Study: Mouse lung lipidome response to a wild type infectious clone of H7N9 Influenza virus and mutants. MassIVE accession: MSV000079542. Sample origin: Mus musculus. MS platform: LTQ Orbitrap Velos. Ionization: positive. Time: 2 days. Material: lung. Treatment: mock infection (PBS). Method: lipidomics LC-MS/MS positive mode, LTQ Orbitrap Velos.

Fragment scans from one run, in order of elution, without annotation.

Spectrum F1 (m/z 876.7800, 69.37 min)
mz,intensity
576.594,17
577.602,25
578.596,23
579.612,22
597.581,36
601.606,16
602.593,25
603.611,22
621.561,37
859.879,100

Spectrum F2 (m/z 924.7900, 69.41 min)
mz,intensity
577.581,11
578.577,32
579.567,28
599.535,5
601.598,11
625.609,19
627.592,16
651.620,5
889.805,7
907.867,100

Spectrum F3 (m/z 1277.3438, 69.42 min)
mz,intensity
281.036,37
341.036,36
355.083,100
356.131,45
429.133,82
430.118,48
431.141,40
503.185,43
504.198,36
505.118,31

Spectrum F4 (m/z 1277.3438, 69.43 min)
mz,intensity
281.006,48
282.041,16
340.956,34
341.942,20
355.043,100
356.015,49
429.081,85
430.101,55
503.157,56
504.141,42

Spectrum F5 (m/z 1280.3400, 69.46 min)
mz,intensity
342.155,39
355.134,100
356.138,79
357.120,89
429.133,63
430.161,61
431.192,74
432.249,43
503.179,49
505.187,66

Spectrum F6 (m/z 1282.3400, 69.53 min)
mz,intensity
281.135,55
355.115,73
356.180,70
357.189,100
358.159,48
429.106,53
431.105,64
432.112,65
505.236,63
506.242,48

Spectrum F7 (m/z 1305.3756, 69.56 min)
mz,intensity
355.918,32
828.166,28
841.860,34
921.917,44
1102.929,32
1137.537,31
1148.428,31
1159.301,26
1246.078,100
1288.660,83

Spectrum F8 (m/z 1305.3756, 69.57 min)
mz,intensity
406.500,16
618.685,15
920.150,18
981.478,18
1028.303,21
1117.229,18
1186.561,16
1271.428,24
1287.288,100
1288.356,17

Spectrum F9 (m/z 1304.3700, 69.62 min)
mz,intensity
782.680,24
880.820,21
1078.419,28
1217.367,29
1244.101,31
1245.278,36
1246.503,30
1258.223,38
1260.252,24
1286.200,100

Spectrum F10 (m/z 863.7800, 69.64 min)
mz,intensity
563.561,34
564.559,45
565.577,40
566.556,31
577.560,36
578.634,32
589.578,40
590.583,42
604.593,26
846.847,100

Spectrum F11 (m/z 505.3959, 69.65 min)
mz,intensity
281.103,34
282.070,21
283.113,47
417.086,28
445.508,15
447.210,22
460.390,16
469.441,12
487.438,100
488.386,20

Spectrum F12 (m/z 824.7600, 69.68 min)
mz,intensity
524.590,27
525.580,21
549.582,33
550.578,100
551.568,98
552.566,32
553.579,29
578.596,35
579.608,35
807.834,14

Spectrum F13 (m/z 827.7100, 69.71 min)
mz,intensity
545.562,21
549.597,12
551.613,6
552.602,4
553.621,4
571.569,100
572.506,8
573.559,25
577.600,5
599.587,34

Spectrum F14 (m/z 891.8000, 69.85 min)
mz,intensity
575.641,21
576.516,46
591.542,50
592.572,100
618.678,21
619.616,21
620.611,43
856.849,48
873.847,18
874.829,67

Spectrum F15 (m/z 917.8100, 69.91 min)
mz,intensity
601.694,40
602.647,73
603.631,40
604.654,41
617.641,62
618.701,100
619.866,33
882.923,62
899.888,82
900.907,79

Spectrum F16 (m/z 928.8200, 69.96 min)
mz,intensity
601.652,17
603.667,17
604.635,17
605.624,23
606.591,17
628.771,15
629.644,21
631.669,11
911.290,70
911.947,100

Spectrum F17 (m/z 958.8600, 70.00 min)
mz,intensity
576.609,100
577.540,47
675.717,39
676.651,50
701.671,47
702.730,45
898.815,88
914.114,53
941.008,96
941.967,73

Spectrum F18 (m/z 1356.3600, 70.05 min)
mz,intensity
281.112,44
355.046,49
356.257,100
507.199,66
579.018,47
1149.864,59
1223.186,43
1231.945,78
1232.875,52
1323.364,51

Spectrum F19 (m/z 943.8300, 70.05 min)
mz,intensity
575.667,6
576.658,5
577.632,6
601.593,7
604.609,7
661.586,12
687.721,13
884.948,12
925.928,23
943.817,100

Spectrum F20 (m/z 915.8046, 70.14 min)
mz,intensity
592.831,29
593.626,34
594.700,26
602.660,32
615.560,28
619.927,19
856.298,24
897.180,23
898.133,39
898.989,100

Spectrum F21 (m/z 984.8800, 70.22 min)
mz,intensity
602.553,15
701.731,13
702.579,19
838.743,20
925.223,21
927.159,20
949.089,19
966.062,34
967.037,100
967.994,22

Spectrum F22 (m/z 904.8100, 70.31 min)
mz,intensity
95.084,26
599.490,30
601.516,49
603.525,100
604.530,57
605.530,69
606.534,32
623.498,82
625.508,33
727.342,26

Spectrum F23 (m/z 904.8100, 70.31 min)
mz,intensity
602.658,21
603.577,37
604.591,40
605.585,42
606.579,23
621.532,24
623.541,67
625.582,48
649.561,19
887.853,100

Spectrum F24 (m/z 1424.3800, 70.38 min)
mz,intensity
325.139,11
341.093,28
355.075,57
429.154,100
437.482,11
1222.042,20
1320.417,16
1361.582,22
1370.271,32
1390.085,22

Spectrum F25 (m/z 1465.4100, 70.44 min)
mz,intensity
813.550,28
875.318,26
1025.212,30
1078.788,26
1245.293,29
1319.556,21
1403.392,47
1405.595,100
1421.453,30
1447.442,56

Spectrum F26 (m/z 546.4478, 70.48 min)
mz,intensity
289.195,3
416.367,2
446.770,10
447.412,100
483.462,6
488.461,3
511.364,3
527.676,8
528.487,25
529.507,42

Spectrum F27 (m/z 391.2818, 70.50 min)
mz,intensity
113.070,35
148.930,86
166.964,23
233.106,3
260.895,21
279.096,100
373.427,10

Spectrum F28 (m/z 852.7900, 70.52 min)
mz,intensity
550.574,3
551.583,12
552.584,33
553.559,32
577.618,24
578.606,84
579.558,100
580.551,3
835.838,10

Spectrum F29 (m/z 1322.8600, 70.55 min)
mz,intensity
691.189,28
815.959,26
922.157,30
1118.176,28
1149.147,26
1262.762,54
1264.476,31
1281.681,39
1304.388,93
1305.429,100

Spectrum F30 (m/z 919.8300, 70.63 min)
mz,intensity
578.599,39
603.648,36
604.511,48
619.687,83
620.623,100
637.645,48
639.599,45
663.594,50
902.097,51
903.007,39

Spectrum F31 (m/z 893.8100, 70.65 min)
mz,intensity
577.548,23
578.623,57
593.519,27
594.589,63
613.560,11
619.639,30
620.661,100
858.886,23
875.828,25
876.823,29

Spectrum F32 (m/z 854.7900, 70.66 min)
mz,intensity
552.561,17
553.602,32
554.587,37
555.663,19
578.602,26
579.620,71
580.618,100
581.589,70
599.572,27
837.915,15

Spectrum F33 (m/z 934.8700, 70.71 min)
mz,intensity
601.630,12
603.689,11
617.578,24
619.701,100
635.643,65
652.703,24
881.896,10
899.844,21
916.849,31
917.810,44

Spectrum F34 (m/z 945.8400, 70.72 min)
mz,intensity
577.684,55
578.683,77
603.629,89
604.630,55
617.504,52
618.626,53
663.703,46
689.809,70
903.960,51
927.933,100

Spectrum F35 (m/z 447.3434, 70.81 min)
mz,intensity
85.120,18
99.100,14
141.095,71
149.007,5
289.119,100
307.165,30
431.210,3

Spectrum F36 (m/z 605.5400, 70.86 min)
mz,intensity
247.275,26
248.279,19
265.286,100
266.250,75
267.255,18
321.312,17
322.311,14
339.322,17
340.326,20
530.583,22

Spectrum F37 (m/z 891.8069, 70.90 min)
mz,intensity
576.663,5
578.593,6
591.628,54
592.624,100
593.661,4
603.627,28
604.620,57
618.597,8
620.614,4
874.920,21

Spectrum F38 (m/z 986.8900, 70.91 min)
mz,intensity
576.670,19
603.590,30
606.631,26
646.726,22
702.794,18
703.705,39
926.278,25
927.111,31
968.985,100
969.998,19

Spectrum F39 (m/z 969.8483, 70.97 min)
mz,intensity
620.679,7
635.772,7
636.720,14
671.571,7
881.931,6
909.896,13
912.018,7
924.192,8
952.006,100
952.957,30

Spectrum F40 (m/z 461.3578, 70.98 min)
mz,intensity
85.111,26
99.110,34
141.086,74
149.058,8
155.097,55
289.120,100
303.166,79
307.181,42
321.205,35
443.380,19

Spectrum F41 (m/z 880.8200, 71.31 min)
mz,intensity
552.580,6
577.639,27
578.606,84
579.594,100
580.598,57
581.587,54
605.597,22
606.622,86
607.580,97
863.874,17

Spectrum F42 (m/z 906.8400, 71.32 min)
mz,intensity
578.674,23
579.668,17
603.782,17
604.762,53
605.732,76
606.677,100
607.620,84
632.672,20
633.669,20
889.929,26

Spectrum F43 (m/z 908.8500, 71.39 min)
mz,intensity
604.597,16
605.585,42
606.620,83
607.606,100
608.624,96
609.620,57
625.569,47
627.608,64
634.621,12
891.896,34

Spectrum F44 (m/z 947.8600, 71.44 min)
mz,intensity
605.601,21
631.626,13
663.611,18
665.764,14
691.801,26
805.772,17
835.777,14
887.763,20
929.810,100
930.889,25

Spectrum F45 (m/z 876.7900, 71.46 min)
mz,intensity
575.595,12
576.635,2
577.582,100
578.204,6
579.574,8
603.584,63
605.593,5
859.851,15

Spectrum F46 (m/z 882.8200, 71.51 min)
mz,intensity
579.587,73
580.593,98
581.571,97
582.596,61
583.642,40
599.619,48
607.593,58
608.601,100
609.598,65
627.580,41

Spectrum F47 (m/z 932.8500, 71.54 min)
mz,intensity
603.642,22
604.630,58
605.633,67
630.712,12
631.715,43
632.675,83
633.668,100
634.734,9
897.893,9
915.944,83

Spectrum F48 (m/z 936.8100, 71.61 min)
mz,intensity
621.682,16
625.574,39
626.576,69
635.646,18
651.622,15
652.630,32
653.643,45
654.632,100
655.638,16
656.677,19

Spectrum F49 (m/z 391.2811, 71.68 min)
mz,intensity
113.087,31
148.978,93
166.970,18
261.088,18
279.136,100
279.998,2
373.332,8

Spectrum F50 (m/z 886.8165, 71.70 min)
mz,intensity
537.596,27
600.618,26
601.597,44
602.611,29
603.563,26
628.592,17
629.616,30
630.607,17
868.964,27
869.909,100

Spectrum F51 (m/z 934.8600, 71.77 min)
mz,intensity
604.722,22
605.649,33
607.631,23
631.759,19
632.635,33
633.678,44
634.693,46
635.772,44
916.882,32
917.988,100

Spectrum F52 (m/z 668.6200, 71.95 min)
mz,intensity
283.258,5
311.341,9
369.381,51
370.375,100
371.372,68
605.652,6
623.477,11
633.573,7
650.627,18
651.689,22

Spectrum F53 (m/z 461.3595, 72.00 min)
mz,intensity
83.097,7
99.048,29
141.078,65
148.983,11
155.064,51
289.051,100
303.125,79
307.168,42
321.173,29
443.330,23

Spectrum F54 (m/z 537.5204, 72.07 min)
mz,intensity
225.188,12
239.126,5
263.313,5
281.232,31
282.036,8
297.197,7
479.236,5
504.205,29
520.022,100
521.040,13

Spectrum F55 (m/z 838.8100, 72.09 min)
mz,intensity
537.592,32
551.569,36
565.664,78
579.565,23
653.583,35
779.790,100
780.728,23
791.687,30
820.910,23
821.847,41

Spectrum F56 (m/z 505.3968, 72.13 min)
mz,intensity
283.068,9
417.243,9
442.316,10
445.421,18
447.365,19
459.451,15
460.259,18
486.691,11
487.509,100
488.524,37

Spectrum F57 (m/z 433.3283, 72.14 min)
mz,intensity
127.050,58
141.050,66
148.986,17
275.077,97
289.077,100
293.145,25
307.142,26
320.881,31
322.864,24
415.427,18

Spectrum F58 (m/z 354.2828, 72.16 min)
mz,intensity
103.089,100
175.092,70
337.282,29

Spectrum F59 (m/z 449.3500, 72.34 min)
mz,intensity
85.082,26
86.072,12
141.108,65
142.090,55
289.082,34
290.162,94
291.160,100
308.159,27
309.170,35
431.386,56

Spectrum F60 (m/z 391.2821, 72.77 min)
mz,intensity
113.097,32
149.004,99
166.989,18
233.173,3
261.044,19
279.156,100
279.977,3
373.296,10
